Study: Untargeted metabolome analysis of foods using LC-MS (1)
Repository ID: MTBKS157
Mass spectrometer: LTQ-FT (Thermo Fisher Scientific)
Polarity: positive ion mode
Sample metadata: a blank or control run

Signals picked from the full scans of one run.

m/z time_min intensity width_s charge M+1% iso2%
458.278 92.60 7.6e3 261 - - -
297.242 94.49 1.4e4 94 - - -
535.838 94.82 7.1e3 11 - - -
690.520 94.86 6.8e3 8 - - -
458.278 94.92 7.4e3 10 - - -
590.426 94.99 6.5e3 43 1 34 -
297.242 95.50 1.4e4 23 1 23 -
283.263 96.17 6.5e3 66 - - -
1040.632 96.20 8.0e3 34 - - -
359.261 96.36 1.3e4 340 1 21 -
297.242 96.36 9.3e3 24 - - -
996.605 96.46 1.8e4 39 1 65 24
283.263 96.46 6.3e3 31 1 23 -
952.579 96.74 4.5e4 33 1 53 17
345.282 96.74 6.1e3 49 1 24 -
328.275 96.92 7.9e3 27 - - -
908.552 96.99 6.5e4 36 1 52 17
891.527 96.99 6.9e3 38 1 51 21
327.271 97.13 5.2e4 124 1 17 -
847.501 97.17 7.3e3 36 1 52 -
864.526 97.24 6.7e4 36 1 53 16
297.242 97.31 1.0e4 57 1 19 -
328.274 97.42 8.2e3 10 - - -
822.506 97.42 7.9e3 34 1 19 -
803.474 97.49 9.3e3 36 - - -
820.499 97.56 5.8e4 34 1 46 -
573.296 97.69 2.3e4 19 1 37 8
520.269 97.73 6.1e4 21 1 29 4
506.254 97.73 4.0e4 21 1 31 4
489.227 97.73 2.7e4 21 1 30 4
559.281 97.73 1.6e4 21 1 41 7
534.285 97.73 6.7e3 19 1 32 -
690.532 97.80 6.3e3 36 - - -
776.473 97.83 5.6e4 34 1 43 12
759.448 97.87 7.2e3 34 1 48 17
732.447 98.09 3.6e4 35 1 45 12
688.421 98.38 2.4e4 30 1 39 13
644.395 98.52 1.3e4 32 1 40 10
600.369 98.74 6.4e3 32 - - -
283.263 100.09 8.5e3 26 - - -
